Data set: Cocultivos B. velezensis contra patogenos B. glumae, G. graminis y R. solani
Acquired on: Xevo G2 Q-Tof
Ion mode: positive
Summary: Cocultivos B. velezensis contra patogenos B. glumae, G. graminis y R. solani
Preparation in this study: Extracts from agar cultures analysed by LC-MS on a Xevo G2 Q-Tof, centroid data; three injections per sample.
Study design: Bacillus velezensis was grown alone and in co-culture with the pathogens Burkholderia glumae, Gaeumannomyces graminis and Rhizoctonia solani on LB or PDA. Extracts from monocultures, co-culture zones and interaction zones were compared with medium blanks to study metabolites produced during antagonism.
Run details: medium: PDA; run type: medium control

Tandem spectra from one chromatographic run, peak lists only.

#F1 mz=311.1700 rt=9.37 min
91.0567 6%
105.0711 9%
107.0516 7%
118.0808 12%
135.0474 68%
136.0535 6%
146.0757 19%
161.0993 100%
162.1039 7%
248.9922 6%

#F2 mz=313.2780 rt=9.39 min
135.0479 19%
136.0493 17%
161.0969 21%
162.1029 32%
191.0041 36%
207.0365 50%
209.0390 15%
248.9905 100%
250.9910 18%
265.0217 80%

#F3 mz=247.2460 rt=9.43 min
79.0536 11%
83.0580 8%
91.0561 11%
107.0653 9%
108.0846 7%
121.1070 7%
124.0894 100%
148.0903 21%
149.9089 17%
207.0364 8%

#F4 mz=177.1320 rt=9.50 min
77.0408 27%
79.0573 22%
91.0561 100%
103.0561 24%
105.0721 46%
107.0538 18%
115.0577 34%
117.0726 37%
119.0886 76%
122.0748 27%

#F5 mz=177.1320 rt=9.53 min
77.0421 20%
91.0566 100%
92.0613 16%
103.0581 13%
105.0735 29%
107.0530 23%
115.0561 16%
117.0721 37%
119.0901 45%
122.0739 14%

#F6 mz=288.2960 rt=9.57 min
77.0397 16%
105.0292 22%
106.0854 22%
151.0605 29%
176.0694 47%
177.0724 58%
178.0817 20%
203.0771 100%
204.0864 65%
232.0828 33%

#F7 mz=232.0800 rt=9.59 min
150.0485 5%
151.0573 39%
152.0614 8%
176.0651 100%
177.0708 37%
178.0754 6%
202.0669 12%
203.0762 66%
204.0832 29%
232.0799 15%

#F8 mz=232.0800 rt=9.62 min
150.0490 8%
151.0574 35%
152.0637 5%
176.0653 100%
177.0706 40%
178.0742 8%
202.0684 13%
203.0764 59%
204.0834 26%
232.0798 12%

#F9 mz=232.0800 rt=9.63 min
126.0373 5%
150.0509 6%
151.0577 36%
176.0653 100%
177.0703 35%
178.0735 5%
202.0693 11%
203.0766 73%
204.0833 29%
232.0798 10%

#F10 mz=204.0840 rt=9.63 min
150.0498 13%
151.0571 37%
152.0641 16%
175.0548 17%
176.0647 100%
177.0685 53%
178.0782 21%
201.0615 14%
202.0681 27%
204.0825 68%

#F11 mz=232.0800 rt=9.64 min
150.0492 7%
151.0576 42%
175.0557 6%
176.0651 100%
177.0714 38%
201.0619 6%
202.0686 7%
203.0771 68%
204.0831 27%
232.0793 13%

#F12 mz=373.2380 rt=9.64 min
72.0490 12%
88.0794 13%
106.0866 11%
107.0909 13%
109.1030 8%
126.0104 17%
173.0366 8%
185.0617 17%
229.1236 10%
373.2411 100%

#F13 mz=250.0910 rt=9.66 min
77.0407 21%
105.0363 14%
151.0576 31%
176.0650 100%
177.0713 45%
178.0787 23%
202.0686 15%
203.0759 92%
204.0828 51%
232.0773 13%

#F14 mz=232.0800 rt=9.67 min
150.0522 6%
151.0588 45%
152.0621 16%
176.0654 100%
177.0714 36%
201.0651 9%
202.0703 7%
203.0787 71%
204.0844 34%
232.0832 7%

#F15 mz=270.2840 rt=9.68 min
88.0808 30%
151.0569 27%
154.0300 12%
176.0641 81%
177.0599 17%
177.0762 25%
203.0787 88%
204.0805 68%
232.0791 100%
270.2830 69%

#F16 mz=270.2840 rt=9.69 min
88.0808 40%
102.0945 47%
151.0605 19%
176.0667 73%
177.0719 100%
178.0693 17%
184.0847 24%
203.0706 78%
204.0842 30%
232.0811 38%

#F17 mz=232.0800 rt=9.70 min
124.0868 11%
126.0326 9%
151.0582 46%
164.0665 8%
176.0644 100%
177.0718 51%
203.0794 89%
204.0821 24%
205.0051 16%
232.0783 22%

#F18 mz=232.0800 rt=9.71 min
150.0509 27%
151.0540 47%
152.0623 27%
176.0678 100%
177.0644 51%
194.1015 15%
201.0521 22%
203.0790 65%
204.0815 23%
232.0783 13%

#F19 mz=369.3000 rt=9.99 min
73.0468 47%
77.0024 74%
95.0537 64%
95.0923 32%
194.0295 33%
213.8769 42%
287.1298 57%
325.3277 33%
327.9637 57%
330.3023 100%

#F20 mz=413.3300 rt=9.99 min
75.0316 5%
88.0238 9%
99.0649 8%
116.0535 19%
133.0111 7%
237.1574 6%
270.2828 5%
276.2407 7%
286.2430 6%
413.3309 100%

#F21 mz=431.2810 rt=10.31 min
120.9811 2%
138.9848 1%
138.9952 1%
188.1132 1%
229.1256 3%
245.1111 2%
274.0858 1%
287.1646 33%
288.1694 4%
431.2812 100%

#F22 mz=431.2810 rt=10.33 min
120.9797 2%
229.1197 1%
245.1449 2%
287.1652 36%
288.1686 5%
431.2802 100%

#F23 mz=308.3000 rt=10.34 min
67.0568 12%
72.0471 100%
81.0721 11%
93.0727 18%
95.0875 15%
100.0798 21%
114.0963 30%
168.1382 14%
209.8761 30%
210.8712 9%

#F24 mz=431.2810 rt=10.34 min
91.0564 4%
138.9902 2%
184.9689 1%
229.1245 2%
245.1214 3%
248.1351 1%
287.1662 35%
288.1754 3%
289.1681 1%
431.2826 100%

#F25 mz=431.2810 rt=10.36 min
91.0583 2%
135.1122 2%
138.9901 2%
149.0275 2%
229.1250 3%
245.1268 1%
287.1660 34%
288.1673 3%
302.0605 1%
431.2828 100%

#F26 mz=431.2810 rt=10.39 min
91.0569 3%
149.0253 18%
150.0281 3%
229.1195 3%
266.0833 4%
286.0315 3%
287.1673 29%
288.1759 11%
300.0425 6%
431.2813 100%

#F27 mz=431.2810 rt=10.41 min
120.9789 16%
149.0271 100%
192.0737 16%
266.0825 18%
274.0639 15%
287.1682 71%
288.1671 23%
300.0511 25%
304.0603 13%
330.0953 31%

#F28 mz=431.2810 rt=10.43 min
120.9781 11%
138.9912 13%
149.0249 41%
172.0441 7%
231.0624 8%
238.0914 9%
266.0820 21%
287.1643 33%
301.0493 7%
431.2857 100%

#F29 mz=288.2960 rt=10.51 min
81.0760 6%
88.0792 100%
91.0565 7%
106.0893 37%
107.0647 13%
197.0580 19%
230.1010 24%
244.2669 6%
270.2829 14%
288.2941 22%

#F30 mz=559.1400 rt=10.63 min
105.0719 2%
120.0896 4%
148.9740 2%
231.2254 2%
400.1684 2%
501.3781 3%
513.5467 4%
524.2646 5%
542.4219 2%
559.1387 100%

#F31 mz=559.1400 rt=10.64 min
90.0641 1%
117.0903 1%
133.0895 1%
136.0674 1%
179.1111 1%
320.2404 2%
479.2519 1%
499.3682 1%
552.6884 1%
559.1401 100%

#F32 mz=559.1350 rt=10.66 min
89.0594 1%
234.0914 1%
282.0528 1%
351.2148 1%
441.2182 1%
557.1624 2%
559.1376 100%

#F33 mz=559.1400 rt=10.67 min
210.0322 1%
265.0263 1%
270.0057 1%
489.4839 1%
536.1532 1%
559.1359 100%

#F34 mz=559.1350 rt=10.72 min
85.1024 3%
89.0631 4%
105.0393 4%
172.1082 3%
281.0437 3%
385.1837 5%
455.3315 4%
517.3643 3%
542.1488 5%
559.1365 100%

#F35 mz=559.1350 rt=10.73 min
67.0542 8%
85.1025 7%
89.0607 11%
136.0614 10%
179.9814 12%
315.3535 17%
353.1927 9%
372.3021 7%
519.7678 9%
559.1359 100%

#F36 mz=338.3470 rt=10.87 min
69.0726 61%
79.0572 33%
81.0723 63%
83.0867 100%
93.0726 52%
95.0875 96%
97.0668 40%
97.1049 78%
107.0882 72%
121.1033 42%

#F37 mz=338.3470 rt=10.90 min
69.0726 41%
81.0729 56%
83.0881 100%
91.0566 38%
93.0723 55%
95.0885 79%
97.1039 67%
107.0885 39%
109.1047 41%
121.1035 29%

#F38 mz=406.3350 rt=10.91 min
86.1008 11%
109.0769 12%
125.0005 21%
165.0233 9%
184.0757 53%
232.0758 8%
264.2742 32%
360.3260 100%
362.3348 9%
380.9460 10%

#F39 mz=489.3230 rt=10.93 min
91.0580 1%
177.1342 1%
260.0145 1%
287.1665 12%
288.1705 1%
303.1634 3%
305.1729 1%
345.2091 39%
346.2134 6%
489.3250 100%

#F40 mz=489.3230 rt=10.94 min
91.0520 1%
172.0906 1%
287.1685 9%
288.1673 3%
295.1552 1%
303.1622 2%
305.1783 1%
345.2081 40%
346.2104 8%
489.3247 100%

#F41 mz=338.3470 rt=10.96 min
69.0730 57%
79.0575 49%
81.0727 75%
83.0871 98%
93.0725 82%
95.0874 100%
97.1039 79%
107.0889 50%
109.1036 51%
121.1037 55%

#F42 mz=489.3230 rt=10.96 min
105.0754 1%
129.0333 1%
287.1656 8%
288.1636 2%
289.1825 1%
303.1598 4%
345.2071 42%
346.2086 7%
347.2168 1%
489.3237 100%

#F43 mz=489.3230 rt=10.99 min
172.0893 2%
173.0839 1%
287.1659 9%
288.1661 2%
303.1603 3%
305.1719 1%
345.2084 47%
346.2079 7%
347.2108 1%
489.3257 100%

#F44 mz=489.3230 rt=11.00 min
129.0337 1%
245.1092 1%
287.1648 12%
288.1674 1%
303.1597 3%
305.0362 1%
345.2083 39%
346.2102 9%
347.2109 1%
489.3257 100%

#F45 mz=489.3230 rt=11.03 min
91.0607 3%
136.0639 1%
287.1640 8%
288.1789 2%
303.1463 1%
303.1691 2%
304.1638 1%
345.2077 46%
346.2146 8%
489.3242 100%

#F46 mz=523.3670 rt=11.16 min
88.0249 8%
95.0878 7%
209.1269 5%
211.0807 6%
211.0999 7%
213.0848 6%
267.1169 5%
270.3198 10%
313.2823 6%
523.3715 100%

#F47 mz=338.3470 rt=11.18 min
69.0717 52%
77.0403 65%
79.0564 54%
81.0684 69%
83.0885 82%
95.0879 84%
97.0668 96%
97.1034 100%
111.0805 47%
135.1256 46%

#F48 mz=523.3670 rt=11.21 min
78.0076 4%
95.0923 4%
116.0583 5%
116.0672 3%
123.0565 3%
126.1140 4%
211.1033 3%
298.3497 3%
309.0975 3%
523.3692 100%

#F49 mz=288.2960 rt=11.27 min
70.0696 15%
88.0782 100%
106.0723 19%
106.0889 94%
129.0742 14%
139.9515 12%
179.0009 23%
226.2636 15%
248.9957 20%
288.2968 35%

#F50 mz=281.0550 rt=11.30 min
77.0415 12%
95.0447 13%
105.0742 14%
121.0649 19%
165.0766 13%
251.1134 100%
252.1133 19%
265.1308 28%
266.1314 24%
267.1279 13%

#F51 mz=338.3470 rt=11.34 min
81.0747 33%
83.0874 100%
91.0585 34%
93.0722 56%
95.0898 52%
97.0661 36%
107.0878 37%
121.1042 36%
135.1210 34%
281.0498 36%

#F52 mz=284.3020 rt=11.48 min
71.0882 1%
72.0477 7%
85.1038 1%
95.0882 1%
100.0787 3%
102.0944 7%
116.1104 12%
130.1259 5%
144.1427 1%
284.2997 100%

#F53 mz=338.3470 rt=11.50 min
69.0706 37%
79.0574 33%
81.0739 64%
83.0881 59%
93.0743 42%
95.0899 100%
97.1057 52%
109.1043 39%
111.0841 45%
135.1220 43%

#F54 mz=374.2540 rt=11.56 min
91.0569 49%
105.0717 7%
119.0886 34%
133.1042 11%
135.0828 9%
137.0986 34%
149.1347 10%
161.0993 10%
177.1306 100%
178.1342 12%

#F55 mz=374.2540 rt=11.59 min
91.0569 47%
105.0730 6%
119.0879 33%
133.1042 9%
135.0836 12%
137.0991 33%
149.1353 9%
161.0990 12%
177.1307 100%
178.1351 10%

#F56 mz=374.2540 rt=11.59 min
91.0570 50%
105.0729 9%
119.0882 29%
133.1043 9%
135.0826 10%
137.0991 34%
149.1351 11%
161.0997 14%
177.1307 100%
178.1343 9%

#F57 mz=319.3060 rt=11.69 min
67.0580 18%
79.0584 21%
81.0723 48%
83.0891 10%
91.0566 11%
93.0717 27%
95.0878 100%
105.0745 23%
109.1039 26%
123.1163 8%

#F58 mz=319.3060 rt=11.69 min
67.0557 24%
77.0393 24%
79.0568 31%
81.0725 75%
82.0738 11%
91.0578 23%
93.0733 25%
95.0885 100%
105.0755 9%
109.1045 30%

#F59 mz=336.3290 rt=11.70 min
69.0722 21%
79.0571 32%
81.0727 73%
83.0887 30%
91.0563 25%
93.0729 36%
95.0880 100%
97.1043 27%
109.1038 39%
121.1041 20%

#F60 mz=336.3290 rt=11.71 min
79.0569 29%
81.0721 76%
83.0880 36%
91.0569 32%
93.0725 40%
95.0881 100%
97.1037 26%
105.0730 22%
107.0877 27%
109.1047 38%

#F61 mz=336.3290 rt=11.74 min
79.0569 31%
81.0724 90%
83.0883 45%
91.0571 37%
93.0728 44%
95.0879 100%
97.1032 31%
105.0734 26%
107.0878 29%
109.1039 57%

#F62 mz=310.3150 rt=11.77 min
69.0726 2%
72.0467 100%
83.0875 2%
97.1036 2%
100.0793 12%
114.0942 16%
128.1115 6%
142.1246 8%
156.1416 3%
210.8865 3%

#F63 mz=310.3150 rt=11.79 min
72.0473 100%
83.0892 6%
95.0849 5%
100.0774 4%
114.0937 16%
128.1086 11%
131.0827 5%
185.1346 5%
209.8857 6%
310.3115 4%

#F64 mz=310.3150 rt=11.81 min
54.9667 8%
72.0472 100%
78.9856 6%
82.0765 11%
100.0795 13%
114.0964 20%
136.1212 12%
142.1280 7%
215.1699 6%
310.3177 13%

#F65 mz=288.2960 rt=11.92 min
70.0652 11%
71.0884 6%
88.0789 100%
89.0804 6%
103.0903 5%
106.0891 49%
156.9562 7%
157.9626 7%
248.9913 12%
288.2971 37%

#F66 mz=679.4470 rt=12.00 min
197.0825 12%
211.0984 11%
213.1168 9%
227.1312 5%
423.2057 22%
491.3413 20%
492.3465 4%
505.3578 21%
506.3590 5%
679.4472 100%

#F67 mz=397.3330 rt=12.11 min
81.0727 17%
95.0874 11%
98.9851 14%
153.0809 17%
158.1051 11%
230.2556 12%
259.1118 14%
265.2774 12%
379.3254 18%
397.3328 100%

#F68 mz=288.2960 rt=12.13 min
70.0675 13%
85.1054 10%
88.0784 100%
104.0677 8%
105.0196 10%
106.0907 44%
216.1374 18%
222.9795 9%
248.9906 9%
270.2822 19%

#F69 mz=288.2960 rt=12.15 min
70.0682 42%
88.0789 100%
89.0810 31%
102.0931 10%
106.0879 55%
156.0913 10%
248.9961 11%
250.9811 13%
254.9394 15%
288.2953 53%

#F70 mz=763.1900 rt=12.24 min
147.0674 4%
149.0485 2%
223.0853 2%
281.0547 5%
282.0554 4%
283.0540 6%
284.0558 2%
343.0217 3%
344.0199 2%
763.1839 100%

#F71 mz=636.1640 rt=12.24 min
93.0740 1%
142.1897 2%
264.2720 3%
284.2044 2%
392.2978 2%
393.2882 2%
462.5603 2%
476.4262 1%
482.7496 1%
636.1567 100%

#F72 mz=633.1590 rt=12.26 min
633.1573 100%
633.2257 1%
633.4465 1%
633.5159 1%

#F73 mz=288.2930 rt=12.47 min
70.0687 25%
71.0885 8%
88.0779 100%
102.0945 16%
106.0879 65%
192.9845 11%
203.0028 9%
248.9967 9%
270.2892 19%
288.2948 59%

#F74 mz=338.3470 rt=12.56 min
74.0623 2%
81.0729 2%
83.0877 3%
88.0788 12%
93.0728 2%
95.0865 2%
102.0947 10%
116.1100 3%
256.2681 100%
257.2720 16%

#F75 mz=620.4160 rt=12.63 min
471.3432 1%
620.4160 100%

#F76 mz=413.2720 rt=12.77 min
73.0498 27%
88.0232 17%
116.0554 100%
117.0589 21%
156.1408 16%
172.1179 30%
214.0977 16%
301.1473 34%
326.9711 100%
327.9670 23%

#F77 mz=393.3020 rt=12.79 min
93.0369 2%
121.0305 11%
122.0356 4%
149.0270 100%
150.0300 51%
151.0325 7%

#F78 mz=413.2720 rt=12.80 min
81.0667 15%
88.0245 22%
95.0871 18%
116.0554 35%
171.0098 46%
189.0203 100%
301.1425 81%
302.1507 19%
326.9769 30%
413.2678 41%

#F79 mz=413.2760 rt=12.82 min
73.0508 25%
116.0552 62%
189.0211 100%
250.9761 18%
252.9465 14%
267.0116 15%
268.0072 21%
301.1448 88%
326.9711 64%
413.2756 51%

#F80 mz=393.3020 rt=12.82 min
71.0874 2%
93.0362 2%
121.0312 11%
122.0258 1%
122.0336 4%
149.0265 100%
150.0303 57%
151.0319 5%
250.9698 3%
267.0019 3%

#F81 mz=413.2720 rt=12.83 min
171.0073 22%
189.0206 100%
250.9666 14%
267.0007 22%
269.0026 18%
301.1440 50%
326.9730 53%
327.9709 19%
328.9613 22%
413.2698 65%

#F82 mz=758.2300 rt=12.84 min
147.0691 41%
149.0493 20%
207.0369 21%
221.0888 36%
267.0044 14%
281.0558 100%
282.0566 26%
326.9714 29%
341.0231 52%
342.0239 14%

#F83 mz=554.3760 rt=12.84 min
89.0613 1%
213.1134 1%
242.2501 1%
287.1546 1%
287.2470 2%
335.1448 1%
460.2761 1%
473.3222 1%
551.3041 1%
554.3754 100%

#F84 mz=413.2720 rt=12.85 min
189.0198 36%
190.0289 15%
217.1186 17%
230.2471 15%
251.9751 15%
252.9567 23%
267.0043 68%
268.9998 23%
301.1373 33%
326.9732 100%

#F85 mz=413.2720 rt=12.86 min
73.0499 57%
88.0243 100%
116.0546 72%
189.0204 36%
267.0041 22%
268.9879 34%
301.1484 26%
326.9700 62%
327.9704 24%
368.2432 24%

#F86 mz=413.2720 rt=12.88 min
73.0492 31%
88.0247 22%
116.0558 87%
139.1075 10%
172.1168 28%
189.0200 27%
268.9919 21%
326.9705 100%
327.9691 21%
371.1533 22%

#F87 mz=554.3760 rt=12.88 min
95.0939 2%
123.1197 3%
247.9011 4%
259.1129 1%
283.2676 1%
332.1332 2%
348.1746 2%
525.3049 2%
538.4162 1%
554.3756 100%

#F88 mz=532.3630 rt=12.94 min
171.0121 3%
224.0577 3%
292.1233 3%
306.1078 4%
319.1302 18%
321.1229 6%
331.1295 19%
333.1252 5%
365.1139 5%
532.3636 100%

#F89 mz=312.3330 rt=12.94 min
67.0591 9%
83.0920 5%
86.0649 7%
88.0786 100%
100.0805 7%
102.0941 43%
106.0906 16%
116.1085 18%
254.9199 11%
312.3299 75%

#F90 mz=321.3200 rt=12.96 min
77.0419 32%
79.0568 53%
81.0725 65%
83.0879 65%
93.0728 47%
95.0894 100%
97.1047 34%
248.9920 51%
265.0244 33%
281.0546 33%

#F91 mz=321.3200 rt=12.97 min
69.0729 30%
79.0573 38%
81.0725 74%
83.0887 51%
93.0724 47%
95.0882 100%
97.1042 30%
107.0883 33%
109.1040 42%
265.0235 38%

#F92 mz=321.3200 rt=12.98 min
67.0571 27%
69.0723 40%
79.0570 43%
81.0724 100%
83.0883 48%
93.0726 51%
95.0884 93%
97.1033 33%
109.1037 44%
121.1030 27%

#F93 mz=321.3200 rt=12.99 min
69.0725 31%
79.0569 39%
81.0727 79%
83.0881 44%
93.0723 42%
95.0879 100%
97.1036 37%
107.0883 23%
109.1040 34%
121.1035 20%

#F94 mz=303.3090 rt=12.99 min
77.0420 35%
79.0565 48%
81.0725 37%
91.0564 42%
93.0726 100%
95.0885 55%
107.0880 58%
109.1037 18%
121.1050 39%
135.1202 32%

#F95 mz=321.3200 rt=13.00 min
67.0569 23%
69.0729 25%
79.0569 40%
81.0729 56%
83.0880 38%
93.0728 45%
95.0884 100%
97.1039 26%
107.0884 22%
109.1038 35%

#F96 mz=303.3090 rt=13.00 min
77.0406 49%
79.0573 60%
81.0729 43%
91.0564 57%
93.0724 100%
95.0884 48%
107.0878 56%
109.1033 17%
121.1036 64%
135.1197 38%

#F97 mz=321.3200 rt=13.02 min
69.0727 26%
77.0407 18%
79.0570 36%
81.0723 63%
83.0875 38%
93.0722 42%
95.0881 100%
97.1038 34%
107.0880 20%
109.1038 30%

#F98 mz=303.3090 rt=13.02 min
77.0414 47%
79.0571 72%
81.0723 48%
91.0574 63%
93.0725 100%
95.0886 50%
107.0879 64%
109.1039 24%
121.1042 57%
135.1193 35%

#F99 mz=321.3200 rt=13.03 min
67.0575 24%
69.0725 29%
79.0570 40%
81.0722 67%
83.0883 33%
91.0575 19%
93.0727 37%
95.0881 100%
97.1034 28%
109.1037 28%

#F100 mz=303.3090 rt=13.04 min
77.0404 44%
79.0579 56%
81.0730 47%
91.0563 53%
93.0724 100%
95.0870 46%
105.0724 16%
107.0881 65%
121.1043 32%
135.1177 31%

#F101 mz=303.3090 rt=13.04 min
77.0413 20%
79.0566 53%
81.0731 54%
91.0567 57%
93.0721 100%
95.0879 34%
107.0882 64%
109.1041 12%
121.1045 40%
135.1199 23%

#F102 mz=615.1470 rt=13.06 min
73.0493 1%
222.0924 1%
269.0016 1%
270.0000 1%
283.0516 1%
359.0705 1%
404.9841 1%
615.1466 100%

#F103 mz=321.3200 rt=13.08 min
79.0563 27%
81.0734 53%
83.0889 25%
93.0718 36%
95.0883 56%
109.1021 25%
248.9932 100%
249.9927 35%
265.0233 62%
281.0550 60%

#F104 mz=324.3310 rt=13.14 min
69.0728 1%
84.0851 2%
86.0994 53%
87.1028 2%
112.0777 1%
140.1087 1%
142.1265 2%
156.1423 3%
170.1588 1%
324.3313 100%

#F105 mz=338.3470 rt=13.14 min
69.0731 46%
79.0573 47%
81.0724 62%
83.0882 100%
93.0731 75%
95.0888 67%
97.0678 38%
97.1039 79%
107.0886 59%
121.1046 43%

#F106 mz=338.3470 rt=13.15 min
69.0727 56%
79.0569 44%
81.0725 61%
83.0881 100%
93.0730 74%
95.0883 69%
97.0681 35%
97.1043 68%
107.0884 52%
121.1042 39%

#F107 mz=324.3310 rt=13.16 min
84.0851 1%
86.0995 50%
87.1017 2%
112.0788 2%
140.1090 2%
142.1265 3%
156.1413 3%
170.1554 2%
250.9791 2%
324.3316 100%

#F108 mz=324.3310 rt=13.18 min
69.0732 2%
86.0994 40%
87.1030 2%
112.0787 2%
142.1265 2%
156.1411 4%
170.1582 1%
250.9711 2%
267.0157 2%
324.3312 100%

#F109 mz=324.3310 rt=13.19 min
84.0850 2%
86.0992 49%
87.1005 2%
140.1090 2%
142.1239 2%
156.1404 4%
170.1568 1%
250.9794 5%
267.0205 4%
324.3315 100%

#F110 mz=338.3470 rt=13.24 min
69.0725 59%
79.0568 62%
81.0726 81%
83.0885 100%
93.0725 86%
95.0889 82%
97.0676 45%
97.1033 80%
107.0893 56%
121.1044 41%

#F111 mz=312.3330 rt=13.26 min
72.0469 6%
85.1039 1%
87.0700 1%
95.0887 1%
100.0795 3%
102.0942 6%
116.1101 11%
130.1251 5%
144.1413 2%
312.3309 100%

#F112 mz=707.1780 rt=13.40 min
269.0117 1%
374.0844 1%
707.1762 100%

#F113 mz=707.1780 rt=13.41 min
98.0976 1%
269.0049 1%
291.2430 1%
299.0546 1%
342.3165 1%
406.2491 1%
481.3166 1%
707.1757 100%

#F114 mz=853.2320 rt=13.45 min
269.0000 1%
283.0493 1%
357.0732 1%
358.0732 1%
853.2348 100%

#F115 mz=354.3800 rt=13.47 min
73.0492 8%
88.0796 13%
102.0953 16%
116.1097 4%
186.1889 86%
187.1919 11%
250.9715 5%
256.2718 3%
267.0046 6%
354.3782 100%

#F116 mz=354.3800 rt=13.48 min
88.0785 24%
95.0896 8%
102.0945 20%
116.1074 11%
186.1888 83%
186.2269 6%
187.1919 11%
250.9715 7%
267.0046 11%
354.3784 100%

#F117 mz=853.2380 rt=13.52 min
240.2361 1%
267.0017 1%
283.0537 1%
357.0709 1%
358.0759 1%
853.2348 100%

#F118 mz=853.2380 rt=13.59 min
270.9947 1%
281.0496 1%
283.0547 1%
343.0219 1%
355.0692 1%
357.0679 1%
853.2345 100%
